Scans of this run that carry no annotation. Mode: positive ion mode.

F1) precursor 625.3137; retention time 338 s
++++ above 50% of base peak: 625.319 | +++ 15-50%: 117.020; 125.093; 157.161; 167.092; 227.125; 254.132; 266.949; 279.190; 299.014; 309.110; 341.185; 343.110; 555.125; 592.421; 609.360; 622.300; 622.346

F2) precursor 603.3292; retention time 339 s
++++ above 50% of base peak: 227.117; 415.230; 567.315; 585.332 | +++ 15-50%: 117.067; 133.099; 137.060; 171.095; 172.110; 267.154; 310.245; 362.200; 366.135; 383.255; 549.296; 569.287; 586.330; 601.347

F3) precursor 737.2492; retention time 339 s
++++ above 50% of base peak: 737.253 | +++ 15-50%: 76.879; 119.085; 171.116; 177.030; 177.091; 231.056; 261.112; 271.203; 282.151; 312.285; 325.204; 365.218; 425.226; 468.180; 557.261; 718.364; 723.424

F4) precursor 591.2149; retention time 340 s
++++ above 50% of base peak: 137.061 | +++ 15-50%: 83.941; 137.092; 160.044; 161.053; 163.080; 203.112; 205.049; 248.064; 294.861; 295.134; 299.107; 312.134; 332.680; 462.226; 567.242; 573.357; 589.317

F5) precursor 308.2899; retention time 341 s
++++ above 50% of base peak: 136.076; 151.115; 158.968; 171.026; 214.093; 215.177; 223.064; 235.128; 245.055; 306.150

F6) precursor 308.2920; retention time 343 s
++++ above 50% of base peak: 95.053; 104.068; 122.972; 137.102; 150.073; 187.138; 251.197; 259.048; 282.011; 292.202; 293.196; 306.136 | +++ 15-50%: 149.123; 167.069; 175.105; 278.287; 290.212; 291.193

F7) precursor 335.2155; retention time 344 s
++++ above 50% of base peak: 335.219 | +++ 15-50%: 109.098; 117.054; 193.129; 210.055; 222.180; 223.102; 238.088; 241.064; 257.066; 268.884; 269.172; 272.976; 273.187; 301.843; 305.096; 318.151; 324.197

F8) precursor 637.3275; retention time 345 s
++++ above 50% of base peak: 161.048; 174.184; 197.071; 221.153; 292.069; 306.143; 349.224; 365.138; 400.165; 534.307; 554.628; 603.327; 613.341; 627.824; 633.392; 634.369; 635.236; 635.370

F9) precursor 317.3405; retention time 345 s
++++ above 50% of base peak: 106.086; 107.091; 112.085; 123.989; 149.059; 150.063; 165.163; 178.216; 203.047; 223.275; 235.210; 250.087; 297.162; 298.159; 302.179; 315.158; 315.201; 315.289

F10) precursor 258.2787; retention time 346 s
++++ above 50% of base peak: 93.085; 133.090; 145.063; 207.143; 217.094; 234.103; 239.152; 258.280 | +++ 15-50%: 231.156

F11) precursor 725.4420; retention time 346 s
++++ above 50% of base peak: 153.133; 263.184; 293.192; 365.115; 430.199; 456.072; 537.283; 538.340; 538.825; 541.647; 571.712; 593.366; 659.334; 705.349; 705.454; 723.331; 723.413; 723.473

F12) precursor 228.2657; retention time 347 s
++++ above 50% of base peak: 228.269 | +++ 15-50%: 199.093 | ++ 4-15%: 99.080; 149.057; 152.157; 184.104; 189.928; 193.126; 198.044; 226.097 | + below 4%: 103.092

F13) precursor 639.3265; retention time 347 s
++++ above 50% of base peak: 639.331 | +++ 15-50%: 195.100; 219.095; 225.176; 238.881; 294.079; 321.094; 337.108; 353.133; 359.248; 410.253; 415.215; 468.142; 552.330; 621.343; 623.349; 637.328; 637.378

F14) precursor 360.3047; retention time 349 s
++++ above 50% of base peak: 125.062; 177.115; 201.144; 257.127; 341.200; 344.251 | +++ 15-50%: 165.076; 199.138; 239.975; 253.178; 257.095; 320.071; 322.976; 343.245; 344.314; 345.204 | ++ 4-15%: 279.016

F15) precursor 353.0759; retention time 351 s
++++ above 50% of base peak: 105.037; 193.112; 197.020; 291.154; 295.274; 299.072; 311.120; 312.116; 313.178; 322.042; 333.202; 334.675; 335.174; 337.233; 351.086; 351.113; 351.309 | +++ 15-50%: 244.880

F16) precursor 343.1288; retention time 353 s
++++ above 50% of base peak: 343.133 | +++ 15-50%: 105.033; 163.075; 228.130; 244.136; 251.221; 254.227; 278.216; 281.038; 293.124; 300.173; 300.179; 305.109; 309.057; 318.179; 319.188; 323.111; 341.265

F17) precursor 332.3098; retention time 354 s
++++ above 50% of base peak: 149.060; 221.112; 222.161; 223.094 | +++ 15-50%: 81.938; 121.044; 151.064; 164.887; 213.083; 233.085; 275.171; 279.273; 294.219; 295.296; 315.141; 315.204; 315.314; 330.242

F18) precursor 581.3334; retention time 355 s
++++ above 50% of base peak: 579.342 | +++ 15-50%: 94.992; 107.089; 120.100; 135.079; 137.104; 212.961; 258.281; 311.125; 311.147; 420.769; 469.190; 481.381; 483.274; 511.074; 550.315; 563.315; 578.346

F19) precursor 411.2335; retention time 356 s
++++ above 50% of base peak: 411.235 | +++ 15-50%: 409.195 | ++ 4-15%: 177.894; 227.179; 245.120; 249.182; 253.143; 285.128; 287.715; 317.083; 319.107; 325.119; 325.155; 333.654; 343.124; 375.094; 404.113; 409.722

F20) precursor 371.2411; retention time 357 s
++++ above 50% of base peak: 371.240 | +++ 15-50%: 171.105; 189.112; 217.070; 254.249; 255.218; 261.112; 305.214; 307.185; 313.236; 329.194; 337.201; 349.161; 352.158; 353.238; 355.253; 369.276; 369.309

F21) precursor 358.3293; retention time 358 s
++++ above 50% of base peak: 322.309 | +++ 15-50%: 105.037; 125.093; 127.073; 163.080; 177.085; 203.121; 203.953; 238.100; 259.743; 275.144; 285.147; 292.293; 315.222; 320.296; 323.298; 340.310; 356.221

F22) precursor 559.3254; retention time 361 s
++++ above 50% of base peak: 155.102; 209.150; 241.163; 313.267; 337.090; 338.114; 373.229; 441.274; 444.323; 462.272; 472.933; 507.350; 514.273; 529.312; 530.943; 541.400; 548.248; 557.328

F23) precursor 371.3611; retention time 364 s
++++ above 50% of base peak: 371.363 | +++ 15-50%: 282.279; 306.180; 358.180; 362.677 | ++ 4-15%: 113.062; 172.089; 205.131; 241.017; 255.228; 263.245; 283.280; 306.208; 309.351; 350.683; 369.141; 369.293; 369.363

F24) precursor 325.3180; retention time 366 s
++++ above 50% of base peak: 325.321 | +++ 15-50%: 323.792 | ++ 4-15%: 104.062; 135.058; 180.898; 192.990; 242.113; 260.029; 267.274; 282.137; 282.294; 283.345; 284.063; 285.225; 285.284; 312.046; 317.849; 323.188

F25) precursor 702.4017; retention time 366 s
++++ above 50% of base peak: 702.410 | +++ 15-50%: 81.067; 149.094; 163.110; 171.106; 232.759; 271.187; 293.209; 311.122; 455.307; 482.346; 485.226; 607.808; 668.471; 681.396; 699.401; 699.454; 700.873

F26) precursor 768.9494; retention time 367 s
++++ above 50% of base peak: 765.425; 768.957 | +++ 15-50%: 161.131; 227.134; 237.131; 269.195; 276.159; 390.203; 395.213; 579.280; 595.978; 702.415; 724.796; 747.454; 765.381; 765.947; 767.304; 767.431

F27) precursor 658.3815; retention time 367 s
++++ above 50% of base peak: 331.285; 658.384 | +++ 15-50%: 169.123; 227.119; 242.218; 297.149; 337.146; 461.183; 467.315; 473.349; 499.296; 615.419; 616.298; 623.409; 627.780; 637.360; 637.709; 655.356

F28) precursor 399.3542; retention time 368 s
++++ above 50% of base peak: 296.298; 399.357 | +++ 15-50%: 162.082; 297.296 | ++ 4-15%: 159.896; 174.936; 189.057; 204.881; 226.151; 233.927; 247.031; 256.294; 281.172; 283.312; 295.686; 341.185; 360.041; 368.206

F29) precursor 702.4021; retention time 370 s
++++ above 50% of base peak: 702.411 | +++ 15-50%: 125.102; 213.115; 217.140; 223.111; 227.203; 270.083; 351.116; 357.304; 365.139; 369.161; 420.254; 497.300; 529.353; 636.385; 679.643; 680.432; 681.369

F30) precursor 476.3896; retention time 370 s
++++ above 50% of base peak: 283.266; 476.387 | +++ 15-50%: 107.047; 131.089; 155.033; 223.034; 259.006; 271.105; 278.110; 319.131; 368.954; 383.278; 388.737; 397.235; 433.308; 450.343; 458.242; 474.267

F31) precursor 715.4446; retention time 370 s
++++ above 50% of base peak: 679.471; 711.408; 712.368; 713.418 | +++ 15-50%: 169.128; 209.112; 295.203; 301.145; 316.321; 620.315; 645.348; 658.408; 680.401; 682.474; 694.721; 699.350; 704.259; 712.413

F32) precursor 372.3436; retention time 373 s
++++ above 50% of base peak: 336.327; 372.345 | +++ 15-50%: 106.074; 129.082; 136.071; 195.176; 208.101; 219.108; 262.114; 282.255; 306.893; 307.085; 316.305; 331.187; 337.337; 347.075; 370.180; 370.334

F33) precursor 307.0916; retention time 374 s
++++ above 50% of base peak: 163.077; 291.195 | +++ 15-50%: 151.990; 219.137; 243.167; 287.145; 292.029; 305.154; 305.176; 305.188; 305.201 | ++ 4-15%: 163.164; 291.298

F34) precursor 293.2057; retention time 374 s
++++ above 50% of base peak: 293.206 | +++ 15-50%: 121.103; 135.082; 151.074; 205.109; 207.098; 241.207; 259.202; 277.212; 291.176; 291.201 | ++ 4-15%: 249.216

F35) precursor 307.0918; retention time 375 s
++++ above 50% of base peak: 163.075 | +++ 15-50%: 141.097; 164.081; 165.096; 165.122; 177.089; 199.057; 199.113; 201.976; 205.099; 207.171; 248.763; 258.862; 289.181; 290.174; 291.188; 305.156; 305.214

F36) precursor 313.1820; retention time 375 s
++++ above 50% of base peak: 149.059; 165.132; 313.186 | +++ 15-50%: 91.057; 100.077; 118.870; 211.129; 222.137; 277.216; 285.769; 287.151; 295.169; 296.195; 298.313 | ++ 4-15%: 266.926; 279.053

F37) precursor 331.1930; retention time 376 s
++++ above 50% of base peak: 253.214; 313.179 | +++ 15-50%: 106.076; 209.075; 220.116; 228.176; 232.195; 242.249; 254.208; 268.193; 313.274; 315.193; 319.686; 329.128; 329.181 | ++ 4-15%: 141.087

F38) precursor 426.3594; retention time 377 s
++++ above 50% of base peak: 307.262; 308.297; 423.271; 426.358 | +++ 15-50%: 114.074; 118.095; 139.113; 185.039; 216.959; 217.052; 307.227; 323.298; 357.145; 367.183; 372.703; 384.183; 406.167; 411.353

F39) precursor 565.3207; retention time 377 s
++++ above 50% of base peak: 563.354; 565.328 | +++ 15-50%: 135.939; 147.117; 171.116; 178.120; 239.247; 253.230; 263.126; 355.166; 361.246; 463.347; 469.369; 490.903; 545.364; 557.265; 562.002; 562.285

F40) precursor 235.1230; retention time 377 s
++++ above 50% of base peak: 233.077 | +++ 15-50%: 116.986 | ++ 4-15%: 163.146; 199.026; 233.285 | + below 4%: 186.887

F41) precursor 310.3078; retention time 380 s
++++ above 50% of base peak: 310.306 | +++ 15-50%: 96.078; 110.975; 135.116; 143.080; 274.072; 285.147; 292.298; 293.134; 293.236; 293.296 | ++ 4-15%: 197.098; 207.074; 245.185; 247.199; 271.164; 275.276

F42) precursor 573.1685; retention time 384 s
++++ above 50% of base peak: 573.171 | ++ 4-15%: 102.025; 107.082; 183.119; 197.160; 227.061; 235.124; 359.153; 366.141; 377.200; 399.245; 408.996; 500.697; 554.337; 554.993; 561.775; 571.368; 571.564

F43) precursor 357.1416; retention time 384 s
++++ above 50% of base peak: 357.147 | +++ 15-50%: 355.230 | ++ 4-15%: 123.119; 127.023; 186.023; 224.949; 225.146; 251.022; 312.179; 314.181; 324.322; 329.204; 332.197; 332.306; 333.184; 350.195; 355.257; 355.288

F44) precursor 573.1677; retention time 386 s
++++ above 50% of base peak: 573.175 | ++ 4-15%: 149.024; 193.051; 269.038; 341.066; 365.121; 553.326 | + below 4%: 171.106; 232.113; 234.113; 292.229; 340.979; 363.182; 399.242; 495.753; 518.289; 570.789; 571.314

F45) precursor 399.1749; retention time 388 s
++++ above 50% of base peak: 283.265; 399.180 | +++ 15-50%: 163.072; 355.174; 358.242; 372.773; 373.142 | ++ 4-15%: 143.938; 163.118; 165.127; 282.270; 304.192; 322.997; 354.664; 361.947; 363.216; 377.866; 397.324

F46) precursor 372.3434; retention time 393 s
++++ above 50% of base peak: 372.346 | +++ 15-50%: 105.036; 283.266 | ++ 4-15%: 76.111; 141.087; 147.175; 163.069; 246.993; 284.271; 285.265; 290.852; 310.297; 319.017; 339.283; 341.890; 343.383; 347.203; 370.336

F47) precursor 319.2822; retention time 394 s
++++ above 50% of base peak: 151.100 | +++ 15-50%: 107.070; 154.852; 169.195; 279.113; 317.175; 317.212 | ++ 4-15%: 133.097

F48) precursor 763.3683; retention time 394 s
++++ above 50% of base peak: 421.231 | +++ 15-50%: 341.267; 342.250; 365.132; 422.229 | ++ 4-15%: 90.977; 244.155; 263.038; 284.333; 423.041; 423.107; 683.435; 690.452; 691.415; 707.300; 719.320; 728.405; 760.975

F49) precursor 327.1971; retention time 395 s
++++ above 50% of base peak: 327.200 | +++ 15-50%: 82.956; 109.850; 129.130; 131.087; 141.002; 145.049; 159.006; 160.014; 169.157; 267.271; 285.286; 286.278; 291.260; 300.186; 309.187; 310.318; 325.244

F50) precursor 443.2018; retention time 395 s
++++ above 50% of base peak: 443.203 | +++ 15-50%: 363.310 | ++ 4-15%: 93.068; 95.084; 183.812; 185.126; 195.120; 203.178; 236.035; 287.232; 338.210; 351.362; 388.679; 404.021; 409.105; 412.696; 419.167; 441.204

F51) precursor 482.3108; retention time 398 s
++++ above 50% of base peak: 283.261; 482.312 | ++ 4-15%: 84.956; 205.097; 209.997; 225.149; 244.074; 263.116; 279.196; 297.220; 313.263; 344.242; 371.165; 372.166; 385.299; 402.362; 403.344; 462.109

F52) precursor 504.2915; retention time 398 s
++++ above 50% of base peak: 504.294 | +++ 15-50%: 153.066; 237.146; 283.264; 369.172; 439.148; 460.158 | ++ 4-15%: 111.073; 222.041; 224.979; 284.260; 311.285; 366.176; 410.329; 432.252; 434.191; 488.537; 502.292

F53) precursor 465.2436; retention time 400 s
++++ above 50% of base peak: 385.291 | +++ 15-50%: 384.156; 386.291; 422.148; 463.302 | ++ 4-15%: 142.999; 213.042; 240.984; 243.130; 333.029; 337.281; 399.190; 418.229; 419.166; 421.189; 440.152; 450.288; 463.210

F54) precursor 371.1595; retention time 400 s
++++ above 50% of base peak: 371.160 | ++ 4-15%: 95.083; 153.089; 183.960; 228.994; 238.875; 249.822; 264.804; 271.049; 328.226; 329.211; 337.387; 338.342; 346.217; 353.694; 356.368; 369.176; 369.259

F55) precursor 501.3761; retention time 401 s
++++ above 50% of base peak: 95.084; 109.121; 133.102; 134.103; 189.114; 227.143; 228.130; 245.981; 249.178; 311.293; 313.276; 319.206; 320.292; 345.297; 365.154; 374.308; 439.346; 442.325

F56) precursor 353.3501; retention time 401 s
++++ above 50% of base peak: 353.350 | +++ 15-50%: 121.070; 139.076; 156.123; 185.121; 205.160; 293.220; 301.256; 309.173; 309.326; 310.322; 311.206; 324.343; 351.228; 351.404 | ++ 4-15%: 309.965 | + below 4%: 184.804

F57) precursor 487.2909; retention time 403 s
++++ above 50% of base peak: 133.084; 239.151; 407.336; 408.342 | +++ 15-50%: 177.104; 257.240; 301.056; 319.857; 322.118; 333.098; 383.161; 390.120; 402.713; 426.163; 434.246; 438.203; 485.218; 485.278

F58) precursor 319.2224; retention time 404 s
++++ above 50% of base peak: 319.227 | ++ 4-15%: 117.136; 202.217; 227.057; 239.130; 317.200

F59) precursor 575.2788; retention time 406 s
++++ above 50% of base peak: 575.281 | +++ 15-50%: 142.937; 455.335; 495.389 | ++ 4-15%: 177.118; 239.158; 245.136; 257.098; 265.103; 301.283; 328.212; 397.724; 439.156; 440.118; 455.348; 496.393; 509.851; 572.437

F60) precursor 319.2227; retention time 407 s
++++ above 50% of base peak: 319.226 | +++ 15-50%: 317.188 | ++ 4-15%: 166.077; 224.111; 236.063; 276.195; 304.727; 317.225 | + below 4%: 307.098

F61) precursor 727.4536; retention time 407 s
++++ above 50% of base peak: 727.461 | +++ 15-50%: 125.002; 155.063; 259.087; 419.231; 469.344; 663.342; 694.408; 711.393 | ++ 4-15%: 240.154; 243.130; 306.338; 334.174; 348.161; 566.750; 664.342; 684.395; 685.447

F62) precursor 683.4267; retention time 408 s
++++ above 50% of base peak: 683.432 | +++ 15-50%: 597.312; 605.426; 619.296; 619.307; 680.312; 681.431 | ++ 4-15%: 125.095; 165.130; 287.144; 333.265; 375.229; 541.304; 569.240; 620.292; 651.350; 652.407; 664.357

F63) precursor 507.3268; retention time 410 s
++++ above 50% of base peak: 507.330 | ++ 4-15%: 121.037; 133.083; 142.063; 200.111; 259.122; 263.094; 293.271; 303.121; 311.189; 397.260; 421.218; 440.157; 450.001; 463.035; 474.784; 504.425; 505.311

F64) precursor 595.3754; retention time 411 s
++++ above 50% of base peak: 595.379 | +++ 15-50%: 142.058; 509.253; 517.442; 592.881; 593.372 | ++ 4-15%: 155.060; 157.057; 165.178; 200.114; 214.127; 227.124; 230.110; 315.296; 332.183; 352.867; 563.314; 579.380

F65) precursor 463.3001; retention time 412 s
++++ above 50% of base peak: 463.301 | ++ 4-15%: 142.075; 166.089; 199.099; 264.302; 312.007; 316.219; 329.188; 336.412; 373.149; 378.222; 421.242; 424.274; 424.773; 431.289; 443.330; 454.832; 458.317

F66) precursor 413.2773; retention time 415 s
++++ above 50% of base peak: 329.192; 413.278 | +++ 15-50%: 132.101; 133.087; 188.104; 232.123; 301.272; 318.196; 318.691; 329.685; 333.162; 338.236; 380.236; 402.290; 402.791; 411.238 | ++ 4-15%: 319.288; 411.297

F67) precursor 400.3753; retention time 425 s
++++ above 50% of base peak: 311.297; 400.379 | +++ 15-50%: 312.293 | ++ 4-15%: 226.226; 235.207; 251.998; 268.288; 281.259; 312.144; 321.101; 339.723; 348.867; 359.184; 371.253; 377.464; 386.289; 395.303; 398.217

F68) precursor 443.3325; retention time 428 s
++++ above 50% of base peak: 443.333 | ++ 4-15%: 121.098; 126.146; 142.084; 171.112; 210.124; 227.194; 254.199; 274.178; 292.903; 302.141; 320.940; 354.942; 385.214; 408.771; 423.300; 441.112; 441.408

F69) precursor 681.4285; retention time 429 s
++++ above 50% of base peak: 681.433 | +++ 15-50%: 679.410 | ++ 4-15%: 98.106; 166.144; 216.912; 255.101; 343.129; 362.204; 365.138; 407.075; 423.314; 493.327; 495.332; 551.352; 583.340; 678.483; 679.359; 679.487

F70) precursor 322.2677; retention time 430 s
++++ above 50% of base peak: 109.067; 207.889; 210.881; 214.847; 263.237; 263.898; 269.129; 271.177; 279.180; 279.233; 282.214; 282.951; 287.893; 305.245; 308.732; 312.760; 320.698 | +++ 15-50%: 246.231

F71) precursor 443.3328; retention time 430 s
++++ above 50% of base peak: 443.334 | ++ 4-15%: 87.995; 186.178; 296.747; 325.305; 441.313 | + below 4%: 119.081; 125.050; 200.153; 224.830; 236.117; 237.158; 286.881; 309.281; 390.261; 409.253; 420.262; 441.375

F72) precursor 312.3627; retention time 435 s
++++ above 50% of base peak: 312.363 | ++ 4-15%: 149.067; 172.162; 179.995; 203.987; 210.257; 211.161; 225.131; 260.899; 270.162; 277.257; 282.064; 295.261; 299.117; 310.136

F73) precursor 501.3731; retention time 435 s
++++ above 50% of base peak: 501.372 | +++ 15-50%: 146.088; 177.112; 189.117; 190.908; 226.947; 242.949; 258.996; 264.195; 265.277; 380.156; 397.172; 411.213; 415.194; 479.949; 499.179; 499.313; 499.357

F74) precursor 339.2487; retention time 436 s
++++ above 50% of base peak: 337.103 | +++ 15-50%: 97.061; 139.999; 222.155; 279.199; 297.014; 333.191 | ++ 4-15%: 147.112; 165.168; 218.097; 257.244; 277.217; 296.284; 300.330; 331.182

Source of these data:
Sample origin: Homo sapiens
Instrument: maXis
Extract: ethanol-water (1:1)
Clinical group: healthy
Material: skin swab
Method: electrospray ionization (positive), C18 reverse phase, maXis Impact
Data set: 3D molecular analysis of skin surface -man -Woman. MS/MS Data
